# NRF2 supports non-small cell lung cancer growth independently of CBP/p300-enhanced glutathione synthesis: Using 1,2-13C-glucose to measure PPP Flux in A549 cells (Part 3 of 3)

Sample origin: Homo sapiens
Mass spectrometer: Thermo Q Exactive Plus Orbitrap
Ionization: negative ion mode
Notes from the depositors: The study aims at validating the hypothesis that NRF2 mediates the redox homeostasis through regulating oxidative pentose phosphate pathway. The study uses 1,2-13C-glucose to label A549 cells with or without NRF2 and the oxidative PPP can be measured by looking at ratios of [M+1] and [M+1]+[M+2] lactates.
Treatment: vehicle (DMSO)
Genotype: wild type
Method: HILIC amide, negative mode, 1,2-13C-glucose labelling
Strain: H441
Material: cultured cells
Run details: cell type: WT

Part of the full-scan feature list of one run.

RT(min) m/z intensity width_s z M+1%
0.89 61.987 5.6e6 5 - -
0.89 60.016 1.1e7 2 - -
0.90 61.987 5.8e6 9 - -
0.96 112.984 8.7e6 4 1 2
0.96 186.113 3.0e7 3 1 10
0.96 157.122 1.3e7 3 1 10
0.97 114.935 3.4e7 6 1 3
0.97 203.868 1.6e7 5 - -
0.97 205.867 1.4e7 5 - -
0.97 239.059 1.1e7 2 1 2
0.97 255.233 7.7e6 57 1 19
0.98 227.201 2.4e7 2 1 14
0.98 60.016 1.3e7 7 - -
0.99 337.906 9.5e6 15 - -
1.01 60.016 1.2e7 1 - -
1.04 60.016 1.2e7 1 - -
1.04 115.075 6.2e6 3 1 6
1.06 124.990 6.6e6 2 - -
1.07 61.987 5.2e6 2 - -
1.07 124.990 7.6e6 2 1 2
1.10 61.987 1.8e7 1 - -
1.10 60.016 1.1e7 2 - -
1.11 61.987 5.2e7 1 - -
1.12 61.987 8.5e7 1 - -
1.12 146.965 9.6e6 4 - -
1.13 404.240 2.5e7 3 1 20
1.13 60.016 1.3e7 5 - -
1.14 61.987 1.4e8 1 1 0
1.14 161.913 2.5e7 3 1 0
1.15 61.987 1.5e8 2 1 0
1.15 390.225 6.8e6 2 1 17
1.17 61.987 1.4e8 1 - -
1.17 575.366 8.3e6 2 1 31
1.18 61.987 1.2e8 2 - -
1.18 129.055 5.8e7 3 1 7
1.20 60.016 1.2e7 2 - -
1.21 146.965 5.5e6 3 - -
1.22 114.935 2.2e7 23 - -
1.22 116.933 9.9e6 14 - -
1.23 60.016 1.2e7 2 - -
1.23 192.048 1.0e7 2 1 10
1.23 333.092 8.7e6 2 1 18
1.24 115.039 5.1e6 2 1 6
1.25 60.016 1.3e7 2 - -
1.26 146.965 5.3e6 3 - -
1.27 60.016 1.3e7 2 - -
1.27 61.017 5.5e6 4 1 3
1.28 60.016 1.2e7 1 - -
1.31 371.255 1.3e7 17 1 22
1.31 116.927 8.5e6 4 - -
1.34 60.016 1.2e7 1 - -
1.34 61.017 5.1e6 3 - -
1.37 80.916 9.5e6 1 - -
1.37 78.918 8.7e6 1 - -
1.38 78.918 9.4e6 6 - -
1.39 80.916 1.1e7 2 - -
1.39 169.849 5.1e6 11 - -
1.39 60.016 1.3e7 4 - -
1.42 165.018 1.8e7 3 1 8
1.42 121.028 6.9e6 3 1 8
1.42 178.843 7.1e6 9 - -
1.43 60.016 1.3e7 4 - -
1.44 180.841 7.0e6 9 - -
1.45 60.016 1.2e7 2 - -
1.47 114.935 1.0e7 3 - -
1.48 60.016 1.2e7 2 1 1
1.48 80.916 9.7e6 3 - -
1.50 80.916 8.5e6 1 - -
1.50 60.016 1.1e7 1 - -
1.52 60.016 1.2e7 3 - -
1.52 78.918 6.9e6 2 - -
1.54 116.927 9.8e6 7 - -
1.56 60.016 1.2e7 1 - -
1.57 60.016 1.2e7 1 - -
1.59 60.016 1.2e7 2 - -
1.62 90.018 6.2e6 1 - -
1.63 90.018 1.6e7 1 - -
1.63 61.987 5.7e6 10 - -
1.66 90.018 4.0e7 1 - -
1.67 61.987 5.7e6 2 - -
1.69 90.018 5.1e7 2 - -
1.70 61.987 5.4e6 2 - -
1.72 90.018 4.9e7 1 - -
1.73 89.014 5.1e6 2 - -
1.74 200.129 6.9e6 6 1 12
1.74 94.980 6.1e6 1 - -
1.75 60.016 1.1e7 1 - -
1.75 60.016 1.2e7 6 - -
1.77 87.008 6.1e6 8 - -
1.78 94.980 1.2e7 2 1 1
1.78 89.014 5.2e6 2 - -
1.79 90.018 6.2e7 1 - -
1.81 116.927 1.5e7 11 - -
1.81 61.987 6.5e6 7 - -
1.81 89.014 6.2e6 2 - -
1.84 90.018 6.9e7 4 - -
1.84 89.014 6.4e6 3 - -
1.87 90.018 7.1e7 2 - -
1.88 94.980 1.2e7 2 - -
1.88 87.008 6.9e6 2 - -
1.89 90.018 7.2e7 2 - -
1.89 87.008 7.3e6 9 - -
1.89 160.935 6.6e6 13 - -
1.89 89.014 6.5e6 9 1 8
1.90 114.935 6.2e6 11 - -
1.90 60.016 1.2e7 4 - -
1.92 87.008 6.4e6 2 - -
1.94 60.016 1.2e7 3 - -
1.97 90.018 6.5e7 2 - -
1.97 420.235 6.1e6 9 - -
1.98 453.228 1.9e7 10 - -
1.99 60.016 1.2e7 3 - -
2.01 90.018 5.5e7 2 - -
2.01 60.016 1.2e7 3 - -
2.05 90.018 4.3e7 1 - -
2.08 357.240 7.1e7 12 1 19
2.08 90.018 3.1e7 4 - -
2.08 393.216 1.9e7 3 1 17
2.09 258.055 5.4e6 4 1 14
2.09 94.980 1.5e7 12 - -
2.09 60.016 1.2e7 7 - -
2.09 528.366 1.0e7 5 1 27
2.12 92.927 1.0e7 3 - -
2.12 136.891 5.4e6 4 - -
2.14 94.924 7.5e6 4 - -
2.15 186.113 4.5e8 4 1 10
2.15 125.096 5.7e6 4 1 9
2.16 60.016 9.0e6 1 - -
2.16 222.090 4.1e7 5 1 10
2.16 90.018 8.7e6 3 - -
2.19 248.973 7.0e7 174 - -
2.19 92.927 1.1e7 5 - -
2.22 94.980 1.7e7 3 - -
2.25 94.980 1.5e7 1 - -
2.26 94.924 7.8e6 9 - -
2.28 94.980 1.6e7 3 - -
2.28 92.927 1.2e7 4 - -
2.28 279.039 6.1e6 7 1 15
2.29 132.867 6.4e6 61 - -
2.30 94.924 8.3e6 2 - -
2.31 94.980 1.5e7 1 1 1
2.31 92.927 1.2e7 3 - -
2.34 343.224 2.7e7 4 1 19
2.34 172.097 1.3e7 3 1 9
2.34 379.201 5.9e6 4 1 19
2.35 136.891 5.3e6 2 - -
2.35 92.927 1.2e7 3 - -
2.35 60.016 8.4e6 1 - -
2.36 60.016 8.0e6 6 - -
2.37 136.891 5.2e6 7 - -
2.39 94.924 8.8e6 13 - -
2.46 60.016 6.2e6 4 - -
2.49 198.954 6.7e6 43 - -
2.51 60.016 5.8e6 1 - -
2.52 92.927 1.2e7 3 - -
2.55 172.097 9.4e6 6 1 8
2.57 92.927 1.1e7 1 - -
2.58 94.924 8.0e6 3 - -
2.59 157.036 3.0e7 7 1 5
2.59 136.891 5.2e6 2 - -
2.63 225.024 6.4e6 8 1 5
2.64 92.927 1.2e7 4 - -
2.65 94.924 8.4e6 5 - -
2.66 151.025 1.7e7 6 1 5
2.66 92.927 1.2e7 1 - -
2.72 92.927 1.3e7 3 - -
2.72 94.924 8.7e6 4 - -
2.75 94.924 9.1e6 2 - -
2.80 94.924 9.9e6 3 - -
2.86 92.927 1.6e7 10 - -
2.87 92.927 1.6e7 1 - -
2.87 94.924 1.1e7 4 - -
2.92 92.927 1.8e7 2 - -
2.94 92.927 1.9e7 1 - -
2.95 94.924 1.4e7 2 - -
2.98 92.927 2.4e7 2 - -
2.99 94.924 1.6e7 2 - -
3.05 94.924 2.0e7 4 - -
3.06 92.927 2.8e7 5 - -
3.09 273.128 8.2e6 18 1 13
3.13 92.927 3.6e7 6 - -
3.13 94.924 2.5e7 6 - -
3.21 216.124 8.5e6 3 1 11
3.21 128.034 5.6e6 12 - -
3.21 241.119 5.3e6 3 1 11
3.23 152.001 1.4e7 2 1 3
3.23 124.990 1.0e7 2 1 2
3.23 265.030 5.4e6 1 1 11
3.23 91.030 2.8e8 2 1 3
3.23 223.019 4.8e7 2 1 7
3.23 92.927 4.8e7 3 - -
3.23 221.012 4.0e7 2 1 9
3.23 94.924 3.5e7 2 - -
3.23 225.025 1.5e7 2 1 5
3.23 137.986 1.4e7 2 - -
3.23 261.055 1.0e7 2 1 12
3.23 208.028 7.7e6 2 1 7
3.23 96.921 5.9e6 6 - -
3.23 148.006 5.9e6 2 1 6
3.24 189.048 5.2e7 2 1 8
3.24 187.041 4.2e7 2 1 11
3.24 188.052 1.3e7 2 1 11
3.24 186.045 1.1e7 2 1 11
3.24 89.023 4.4e8 2 1 5
3.24 295.040 2.9e7 1 - -
3.24 300.996 1.7e7 2 - -
3.24 297.047 1.5e7 1 - -
3.24 293.034 1.5e7 1 1 14
3.24 298.990 1.3e7 2 1 10
3.25 89.023 4.4e8 2 1 6
3.25 208.934 5.2e6 1 - -
3.25 91.030 2.9e8 3 1 3
3.25 134.894 2.8e7 3 - -
3.25 270.058 1.2e7 2 - -
3.25 136.891 9.0e6 3 - -
3.25 271.061 6.7e6 2 - -
3.25 134.046 5.1e6 2 - -
3.26 141.016 8.6e6 4 - -
3.26 127.000 6.0e6 1 - -
3.27 60.016 7.2e6 3 - -
3.27 168.988 6.4e6 11 - -
3.28 127.000 7.3e6 1 - -
3.28 89.023 2.9e8 3 - -
3.32 127.000 6.9e6 5 - -
3.33 89.023 2.8e8 3 - -
3.33 91.030 1.8e8 3 - -
3.35 112.984 7.3e6 4 - -
3.36 218.103 3.4e7 2 1 10
3.37 91.030 1.9e8 2 1 3
3.40 112.984 9.9e6 4 - -
3.40 164.071 2.8e7 4 1 10
3.41 201.037 3.3e7 12 1 10
3.41 91.030 2.0e8 3 - -
3.42 89.023 3.0e8 1 1 6
3.42 203.044 4.0e7 12 - -
3.42 127.000 5.1e6 4 - -
3.43 205.051 1.2e7 12 - -
3.43 91.030 2.1e8 1 - -
3.44 130.086 6.2e7 4 1 6
3.44 112.984 1.2e7 2 - -
3.44 89.023 3.1e8 7 - -
3.46 310.114 5.2e6 6 1 19
3.47 92.033 6.5e6 5 - -
3.47 90.026 1.8e7 6 - -
3.47 157.011 7.9e6 12 - -
3.48 91.030 1.9e8 3 1 0
3.52 134.046 6.0e6 3 - -
3.55 269.088 1.2e7 7 1 15
3.56 89.023 1.6e8 3 - -
3.56 91.030 1.1e8 3 - -
3.56 271.095 1.3e7 7 1 12
3.56 134.046 7.0e6 3 - -
3.56 179.055 6.6e6 6 1 7
3.57 90.027 7.1e6 1 - -
3.59 112.984 1.9e7 11 1 2
3.59 130.086 2.8e7 6 1 7
3.61 91.030 2.9e7 2 1 4
3.61 218.103 7.7e6 2 1 11
3.63 394.859 9.1e6 3 1 7
3.64 128.958 1.8e8 2 1 2
3.64 296.882 2.9e7 3 1 5
3.64 380.844 1.7e7 3 1 6
3.64 310.898 1.0e7 3 1 6
3.64 212.920 1.0e7 3 1 4
3.64 548.767 5.5e6 3 1 8
3.64 478.821 5.3e6 3 1 9
3.64 464.805 8.4e6 3 1 7
3.67 89.023 2.0e7 9 - -
3.70 142.974 3.4e7 13 1 3
3.70 127.000 1.6e7 9 - -
3.70 91.030 1.1e7 5 - -
3.70 134.046 5.4e6 3 - -
3.73 146.045 3.2e7 2 1 6
3.74 60.016 5.7e6 3 1 2
3.75 60.016 6.3e6 1 1 2
3.75 148.043 8.9e6 4 1 5
3.75 134.046 6.1e6 6 1 7
3.76 60.016 6.6e6 1 - -
3.78 60.016 7.0e6 2 - -
3.81 128.034 4.4e7 2 1 7
3.81 141.016 2.4e7 7 - -
3.83 181.071 5.4e7 1 1 7
3.83 183.078 2.3e7 1 1 5
3.83 89.023 1.2e7 3 - -
3.83 116.071 7.9e6 1 - -
3.83 91.030 7.5e6 2 - -
3.84 306.086 6.0e6 2 1 8
3.85 249.022 4.7e7 2 1 4
3.85 79.956 1.8e7 3 - -
3.85 125.006 8.8e6 3 - -
3.86 124.006 1.2e9 3 1 0
3.86 125.009 2.7e7 3 - -
3.86 271.004 6.5e6 3 - -
3.86 286.978 5.7e7 3 1 4
3.86 306.078 1.1e7 2 - -
3.87 116.071 3.7e7 3 1 6
3.87 180.066 1.2e7 3 - -
3.87 91.030 9.9e6 2 - -
3.87 298.142 8.0e6 1 1 8
3.87 207.968 6.2e6 4 - -
3.87 181.071 2.1e7 2 1 6
3.87 181.062 1.8e7 2 1 5
3.87 89.023 1.5e7 3 1 3
3.87 221.984 1.4e7 4 1 5
3.88 186.099 7.7e6 2 1 8
3.88 127.000 7.2e6 7 1 5
3.91 89.023 8.9e6 2 - -
3.91 198.017 6.7e6 3 1 9
3.92 114.055 6.3e7 3 1 7
3.92 212.033 2.0e7 3 1 9
3.92 128.958 1.3e7 4 1 3
3.92 144.972 6.2e6 3 - -
3.93 89.023 7.6e6 2 - -
3.94 142.974 9.3e7 9 - -
3.94 352.945 4.2e7 6 1 9
3.94 338.929 1.8e7 7 - -
3.94 436.906 1.3e7 6 1 12
3.94 240.952 6.7e6 7 1 7
3.94 534.883 5.8e6 6 1 16
3.95 158.988 2.4e7 8 - -
3.95 254.968 1.8e7 7 1 7
3.95 157.993 1.4e7 8 1 1
3.95 60.016 9.6e6 1 - -
3.96 450.922 2.5e7 6 1 12
3.96 128.958 1.1e7 2 - -
3.96 354.943 8.8e6 6 - -
3.96 144.972 6.9e6 6 - -
3.96 548.899 9.1e6 6 - -
3.97 156.990 3.2e8 8 - -
3.98 128.958 1.0e7 3 - -
3.99 60.016 1.1e7 13 - -
4.02 60.016 1.1e7 2 - -
4.04 89.023 5.8e6 4 - -
4.06 60.016 1.0e7 1 - -
4.06 89.023 6.3e6 1 - -
4.10 135.029 1.1e8 4 1 10
4.10 248.973 2.7e7 6 1 2
4.10 89.023 6.8e6 5 - -
4.10 60.016 1.2e7 4 - -
4.12 60.016 1.1e7 1 - -
4.13 127.000 1.7e7 8 - -
4.14 60.016 1.0e7 1 - -
4.15 60.016 1.1e7 2 - -
4.15 156.990 2.0e8 3 1 5
4.15 142.974 4.7e7 3 1 3
4.15 352.945 1.7e7 3 1 9
4.15 254.968 7.8e6 3 1 7
4.15 338.929 6.2e6 3 1 8
4.16 450.922 8.3e6 3 1 12
4.17 60.016 1.1e7 1 1 1
4.17 245.043 1.6e7 2 1 7
4.18 60.016 1.1e7 20 - -
4.18 114.055 5.9e6 3 1 8
4.18 336.971 5.2e6 4 - -
4.19 320.997 1.1e7 1 1 9
4.20 403.000 9.6e6 2 1 12
4.20 485.003 5.5e6 2 1 16
4.20 190.015 3.0e7 2 1 5
4.20 108.011 1.5e7 2 - -
4.20 112.984 8.3e6 4 - -
4.20 135.029 5.7e6 3 - -
4.21 354.022 9.8e6 2 1 11
4.21 436.025 8.3e6 2 1 10
4.21 272.019 6.9e6 2 1 6
4.22 127.000 1.2e8 8 1 3
4.22 141.010 5.6e6 2 - -
4.22 141.069 5.4e6 3 - -
4.23 358.995 7.3e6 11 - -
4.23 440.998 5.2e6 9 - -
4.24 373.010 5.5e7 21 1 11
4.24 291.007 5.1e7 22 1 8
4.24 537.017 2.7e7 20 - -
4.24 209.004 1.8e7 22 - -
4.24 88.039 1.5e7 1 1 7
4.24 701.023 6.9e6 15 - -
4.24 619.020 1.6e7 15 1 16
4.24 580.059 5.7e6 3 - -
4.24 334.050 1.2e7 2 - -
4.25 170.043 3.4e7 3 1 8
4.25 88.039 2.1e7 2 1 5
4.25 416.053 1.3e7 2 1 17
4.25 252.046 5.5e6 3 1 9
4.25 455.014 3.9e7 21 1 12
4.25 498.056 9.1e6 3 1 15
4.25 140.962 5.9e6 4 - -
4.25 61.227 5.3e6 3 - -
4.26 141.010 6.0e6 3 - -
4.29 141.070 6.1e6 4 - -
4.32 715.039 2.5e7 20 1 23
4.33 223.020 1.3e8 28 1 7
4.33 551.032 1.1e8 20 1 16
4.33 127.000 9.8e7 9 - -
4.33 61.227 5.9e6 5 - -
4.33 387.026 2.7e8 21 1 11
4.33 305.023 2.6e8 27 1 10
4.33 469.029 1.7e8 21 1 14
4.33 141.010 6.2e6 6 - -
4.34 633.036 5.4e7 20 1 18
4.34 141.070 6.5e6 4 - -
4.34 797.042 6.0e6 15 - -
